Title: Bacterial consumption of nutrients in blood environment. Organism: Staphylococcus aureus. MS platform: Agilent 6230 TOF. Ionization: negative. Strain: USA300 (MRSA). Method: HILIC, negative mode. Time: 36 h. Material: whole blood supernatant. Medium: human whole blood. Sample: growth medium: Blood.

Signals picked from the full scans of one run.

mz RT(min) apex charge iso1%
323.017 1.71 1.3e5 1 14
147.028 1.71 1.0e5 - -
452.106 1.71 7.8e4 - -
307.006 1.71 6.4e4 - -
514.111 1.71 4.9e4 - -
295.001 1.71 4.5e4 - -
261.036 1.71 4.3e4 - -
103.003 1.71 4.2e4 - -
191.018 1.73 5.7e6 1 7
412.881 1.73 1.9e5 - -
300.046 1.73 1.0e5 - -
254.912 1.73 9.5e4 - -
334.881 1.73 9.2e4 1 9
753.233 1.73 8.3e4 1 33
352.889 1.73 8.3e4 - -
246.988 1.73 7.7e4 - -
174.038 1.73 7.2e4 - -
111.007 1.73 6.3e4 - -
202.071 1.73 6.0e4 - -
272.016 1.73 5.2e4 - -
256.913 1.73 4.9e4 - -
272.923 1.73 4.9e4 - -
432.856 1.73 4.2e4 - -
226.054 1.73 4.1e4 - -
157.023 1.73 3.8e4 - -
149.008 1.75 1.9e5 - -
635.169 1.75 1.2e5 1 25
339.198 1.75 9.8e4 1 27
733.146 1.75 8.8e4 - -
311.167 1.76 3.8e5 1 21
325.183 1.76 3.0e5 1 22
183.041 1.76 1.9e5 1 9
147.064 1.76 1.9e5 1 7
297.151 1.76 1.5e5 1 20
155.009 1.76 1.2e5 1 6
210.057 1.76 5.8e4 - -
514.247 1.76 4.2e4 - -
288.999 1.76 3.9e4 1 22
409.144 1.78 1.1e6 1 21
423.160 1.78 8.6e5 1 23
395.128 1.78 4.1e5 1 20
437.175 1.78 3.3e5 1 22
252.986 1.78 1.8e5 - -
119.034 1.78 1.1e5 1 5
302.012 1.78 5.9e4 - -
273.012 1.78 4.2e4 - -
105.018 1.78 4.0e4 - -
150.021 1.78 3.8e4 - -
254.979 1.80 7.6e4 - -
168.981 1.80 6.6e4 - -
728.793 1.80 4.4e4 - -
304.990 1.81 4.2e4 - -
211.011 1.83 1.0e5 - -
138.969 1.83 6.9e4 - -
275.017 1.83 6.6e4 - -
133.989 1.83 5.9e4 - -
231.958 1.83 3.6e4 - -
352.046 1.85 1.6e5 1 14
222.967 1.85 5.2e4 - -
630.816 1.86 7.2e4 - -
278.012 1.86 3.5e4 - -
135.969 1.88 1.4e5 - -
237.981 1.88 1.3e5 1 13
124.988 1.88 8.6e4 - -
447.203 1.88 3.5e4 1 32
493.174 1.90 5.6e4 - -
132.867 1.90 5.1e4 - -
255.070 1.90 3.7e4 - -
226.013 1.91 5.3e4 - -
133.950 1.91 3.4e4 - -
136.887 1.93 4.8e4 - -
164.010 1.95 9.9e4 - -
483.116 1.95 4.3e4 - -
254.069 1.96 3.2e5 - -
128.034 1.96 1.1e5 - -
171.006 1.96 1.1e5 - -
177.038 1.96 1.1e5 1 9
149.043 1.96 9.9e4 - -
314.905 1.96 6.1e4 - -
217.045 1.96 5.9e4 - -
532.839 1.96 5.2e4 - -
135.028 1.98 4.3e5 - -
190.018 1.98 5.5e4 - -
180.032 1.98 5.2e4 - -
434.863 1.98 3.4e4 - -
166.016 2.00 7.6e5 - -
263.993 2.00 3.2e5 - -
134.890 2.00 1.2e5 1 13
168.014 2.00 4.6e4 - -
348.102 2.00 4.5e4 - -
346.078 2.00 4.4e4 - -
358.046 2.00 3.8e4 1 34
344.064 2.00 3.4e4 - -
607.264 2.00 3.4e4 - -
212.022 2.01 4.8e4 - -
287.051 2.01 3.5e4 - -
209.029 2.03 7.1e4 1 13
699.187 2.03 6.8e4 1 32
287.994 2.05 7.8e4 - -
355.054 2.06 8.1e4 1 18
243.060 2.06 7.7e4 - -
341.038 2.06 6.4e4 1 20
257.076 2.06 5.0e4 - -
460.951 2.06 3.6e4 - -
569.253 2.08 4.7e4 1 39
417.937 2.10 6.4e4 - -
165.035 2.10 3.5e4 - -
221.982 2.13 1.9e5 - -
124.006 2.15 2.8e5 - -
249.014 2.15 1.0e5 - -
444.975 2.15 6.9e4 1 10
472.013 2.15 3.8e4 - -
463.201 2.15 3.4e4 1 38
292.034 2.16 1.2e5 - -
433.026 2.16 4.5e4 1 19
335.048 2.18 2.0e5 1 17
264.996 2.18 1.4e5 1 10
167.019 2.18 1.4e5 1 9
477.216 2.18 6.8e4 1 26
202.996 2.18 5.6e4 - -
359.048 2.18 5.4e4 - -
479.196 2.20 1.3e5 1 30
362.973 2.20 1.3e5 - -
491.231 2.20 1.1e5 1 26
179.054 2.20 9.6e4 - -
505.245 2.20 7.9e4 1 28
277.031 2.20 6.0e4 - -
465.181 2.20 5.2e4 1 30
493.213 2.21 1.1e5 1 29
507.227 2.21 6.5e4 1 30
144.922 2.30 1.2e5 - -
195.047 2.30 7.6e4 - -
231.934 2.30 3.5e4 - -
212.926 2.31 5.4e4 - -
521.232 2.33 3.6e4 1 36
215.031 2.35 1.4e5 1 9
551.174 2.38 6.5e4 1 28
390.897 2.48 9.2e4 - -
471.133 2.48 4.0e4 1 31
226.055 2.50 4.2e4 - -
199.036 2.51 8.4e4 - -
578.284 2.51 5.5e4 1 30
304.989 2.51 3.5e4 - -
292.922 2.53 1.3e6 - -
409.144 2.53 1.0e6 1 21
423.160 2.53 8.4e5 1 23
194.944 2.53 8.4e5 - -
311.167 2.53 4.9e5 1 21
395.128 2.53 4.1e5 1 19
325.183 2.53 3.9e5 1 22
159.969 2.53 3.4e5 - -
437.175 2.53 3.0e5 1 23
297.151 2.53 1.9e5 1 21
412.881 2.53 1.8e5 - -
339.199 2.53 1.4e5 1 21
124.984 2.53 8.5e4 - -
630.816 2.53 7.6e4 - -
510.858 2.53 7.3e4 - -
487.130 2.53 6.6e4 1 26
771.500 2.53 4.6e4 1 54
231.938 2.53 4.6e4 - -
207.012 2.53 4.6e4 - -
250.972 2.53 4.6e4 - -
501.145 2.53 4.5e4 1 38
785.516 2.53 3.6e4 1 59
503.158 2.53 3.5e4 - -
298.023 2.53 3.5e4 - -
576.268 2.55 4.4e4 1 33
551.093 2.55 4.0e4 1 27
294.927 2.55 3.7e4 - -
512.824 2.55 3.5e4 - -
231.930 2.58 4.5e4 - -
453.105 2.58 3.6e4 1 20
550.253 2.65 5.8e4 1 30
294.004 2.66 5.8e4 - -
231.939 2.66 4.0e4 - -
196.027 2.66 4.0e4 - -
314.904 2.81 5.9e4 - -
652.798 2.83 3.5e4 - -
532.840 2.85 6.2e4 - -
135.025 2.86 3.4e4 - -
434.863 2.88 3.6e4 - -
234.988 3.03 5.4e4 - -
221.953 3.05 6.1e4 - -
539.138 3.06 4.7e4 1 25
601.138 3.08 7.4e4 1 23
175.980 3.13 7.3e4 - -
231.933 3.15 3.9e4 - -
61.988 3.20 3.1e6 - -
153.867 3.25 5.0e4 - -
221.973 3.26 7.3e4 - -
124.006 3.30 8.9e4 - -
182.030 3.30 8.0e4 - -
982.990 3.35 3.1e5 - -
255.029 3.40 5.2e4 - -
165.020 3.43 3.7e4 - -
496.306 3.48 5.8e4 - -
136.945 3.51 7.0e4 - -
983.992 3.51 7.0e4 - -
497.302 3.53 6.5e4 1 35
495.302 3.55 1.7e5 - -
522.321 3.55 1.1e5 1 37
237.966 3.65 9.8e4 - -
161.967 3.66 1.0e5 - -
215.029 3.76 1.1e5 1 9
242.051 3.76 5.6e4 - -
735.453 3.76 3.9e4 - -
762.472 3.76 3.9e4 1 58
598.515 3.76 3.4e4 1 52
219.958 3.80 5.8e4 - -
276.908 3.81 8.8e4 - -
239.945 3.83 1.1e5 - -
241.940 3.83 4.2e4 - -
294.898 3.86 1.1e5 1 17
514.323 3.86 8.4e4 1 32
292.913 3.88 1.9e5 - -
487.304 3.88 1.8e5 1 29
214.924 3.88 1.4e5 - -
196.931 3.88 1.1e5 - -
221.953 3.88 8.8e4 - -
319.917 3.88 8.2e4 - -
216.923 3.88 5.1e4 - -
208.937 3.88 4.9e4 - -
301.925 3.93 5.1e4 - -
317.921 3.93 4.5e4 - -
192.939 3.96 7.4e4 - -
178.942 3.98 3.4e4 - -
142.977 4.05 4.9e5 - -
160.841 4.06 3.5e4 - -
197.807 4.13 3.5e4 - -
826.558 4.15 1.0e5 1 49
816.530 4.15 4.4e4 1 47
212.963 4.20 7.9e5 - -
126.986 4.20 7.4e4 - -
213.962 4.21 6.3e4 - -
339.031 4.26 1.7e5 1 15
828.572 4.26 4.3e4 1 45
701.190 4.38 1.3e5 1 26
711.218 4.38 1.0e5 1 29
237.971 4.38 5.3e4 - -
763.189 4.38 3.7e4 1 28
779.206 4.40 4.8e4 1 30
665.213 4.40 3.5e4 1 29
311.037 4.41 1.1e5 1 16
239.993 4.41 5.0e4 - -
792.529 4.41 3.5e4 1 52
802.558 4.43 9.9e4 - -
267.010 4.46 2.3e5 - -
297.021 4.48 5.3e4 - -
803.562 4.49 4.9e4 1 39
98.971 4.53 1.4e5 - -
144.976 4.54 5.3e5 - -
281.026 4.54 3.7e5 1 11
214.955 4.54 5.7e4 - -
283.014 4.54 4.9e4 - -
140.985 4.54 4.5e4 1 9
237.966 4.56 5.3e4 - -
336.924 4.56 4.5e4 - -
274.942 4.59 2.1e5 - -
146.969 4.59 1.9e5 1 4
100.967 4.59 8.7e4 - -
354.915 4.59 8.5e4 1 21
145.977 4.61 3.6e4 - -
362.101 4.61 3.5e4 - -
132.029 4.66 4.6e5 1 6
263.070 4.66 1.3e5 1 13
214.927 4.66 9.4e4 - -
237.962 4.66 7.6e4 - -
299.047 4.66 6.6e4 - -
372.907 4.66 4.3e4 - -
217.009 4.66 3.6e4 - -
251.029 4.68 5.5e4 - -
210.968 4.71 1.1e6 1 8
328.116 4.71 1.2e5 - -
355.135 4.71 7.7e4 - -
370.912 4.71 7.3e4 1 19
330.114 4.71 4.2e4 - -
290.939 4.73 2.9e5 1 13
272.950 4.73 2.9e5 1 14
288.945 4.73 9.6e4 - -
352.921 4.73 7.4e4 1 20
146.044 4.73 3.5e4 - -
134.863 4.74 7.7e4 - -
132.867 4.74 6.8e4 - -
270.954 4.74 5.5e4 - -
406.133 4.74 4.6e4 - -
170.023 4.76 1.7e5 - -
573.319 4.76 1.3e5 1 38
197.041 4.76 1.3e5 - -
197.962 4.76 1.1e5 - -
172.020 4.76 5.3e4 - -
254.959 4.76 3.6e4 - -
159.075 4.78 5.6e4 - -
294.129 4.78 4.8e4 - -
173.091 4.78 4.1e4 - -
206.959 4.78 4.0e4 1 12
649.512 4.78 4.0e4 1 40
204.965 4.78 3.9e4 - -
237.086 4.78 3.7e4 1 23
112.040 4.78 3.4e4 - -
248.039 4.79 3.8e6 1 11
226.043 4.79 8.7e4 - -
223.044 4.79 4.0e4 - -
129.974 4.81 6.4e4 - -
134.046 4.83 8.7e5 1 8
180.051 4.83 6.1e5 - -
119.035 4.83 1.4e5 1 8
181.051 4.83 6.2e4 - -
231.944 4.83 4.8e4 1 19
792.858 5.18 8.3e4 - -
656.883 5.19 1.3e5 - -
316.946 5.21 1.2e5 - -
588.896 5.23 1.4e5 - -
724.871 5.23 1.0e5 - -
860.846 5.28 6.7e4 - -
928.833 5.28 5.3e4 1 20
996.820 5.28 4.5e4 - -
1064.808 5.29 3.7e4 1 26
460.329 5.58 4.7e4 - -
459.325 5.68 1.2e5 - -
540.329 5.73 5.1e4 1 34
608.317 5.74 4.0e4 1 34
676.304 5.74 3.4e4 1 33
180.971 5.78 3.0e5 1 4
723.501 5.91 1.3e5 1 43
791.488 5.94 5.4e4 1 44
713.472 5.94 3.9e4 1 47
690.877 6.13 3.5e4 - -
452.921 6.18 1.2e5 - -
384.934 6.21 1.6e5 - -
520.909 6.21 1.4e5 - -
700.480 6.24 3.9e4 1 33
745.482 6.41 4.4e4 1 58
740.845 6.43 4.1e4 1 19
699.476 6.44 6.7e4 - -
672.857 6.46 4.7e4 - -
604.870 6.53 5.0e4 - -
536.883 6.58 5.2e4 - -
468.895 6.68 4.5e4 - -
688.831 6.69 3.6e4 1 21
620.844 6.74 3.9e4 - -
400.908 6.78 4.8e4 - -
552.857 7.01 3.6e4 - -
134.046 7.39 8.6e4 1 9
248.038 7.39 6.4e4 - -
180.051 7.39 5.6e4 - -
128.958 7.51 2.4e5 - -
280.907 7.54 4.7e4 - -
723.501 7.56 5.4e4 1 48
364.868 7.56 3.4e4 - -
348.894 7.64 4.5e4 - -
432.856 7.71 3.5e4 - -
949.670 8.19 7.8e4 1 59
416.882 8.41 3.7e4 - -
332.920 8.87 5.1e4 - -
484.869 8.91 3.8e4 - -
316.946 9.06 3.8e4 - -
321.081 9.26 3.7e4 1 17
347.096 9.29 3.3e5 1 17
337.075 9.29 3.5e4 1 19
239.015 9.31 4.6e4 1 13
233.098 9.34 6.5e4 - -
279.108 9.42 1.3e5 1 15
330.077 9.97 9.1e4 1 13
262.089 9.99 6.8e4 1 11
196.946 10.02 1.5e5 - -
506.334 10.16 4.8e4 - -
459.326 10.17 1.5e5 1 35
573.318 10.31 8.2e4 - -
144.976 10.34 2.5e5 - -
505.331 10.34 1.4e5 - -
813.469 10.37 3.7e4 1 59
218.935 10.39 3.5e4 - -
98.971 10.52 7.4e4 - -
100.967 10.54 5.1e4 - -
264.933 10.77 1.5e5 - -
342.164 11.01 1.1e6 1 17
274.176 11.01 3.5e5 1 16
264.147 11.01 1.3e5 1 14
291.166 11.01 1.2e5 1 18
347.096 11.07 1.6e5 1 17
279.108 11.07 5.4e4 - -
647.266 11.14 4.0e4 1 32
218.940 11.19 4.0e4 - -
728.332 11.22 5.5e4 1 36
718.303 11.24 1.4e5 1 37
154.061 11.32 4.5e4 - -
330.077 11.41 9.2e4 1 15
180.972 11.49 6.4e5 1 4
136.986 11.49 3.4e4 - -
218.941 11.51 4.5e4 - -
126.986 11.56 8.3e4 - -
216.934 11.56 6.0e4 - -
102.956 11.59 7.3e4 - -
316.946 11.61 4.4e4 - -
248.959 11.62 8.6e5 1 5
233.028 11.62 6.0e5 1 10
254.960 11.62 1.9e5 1 14
281.072 11.62 1.2e5 1 11
212.964 11.62 1.1e5 - -
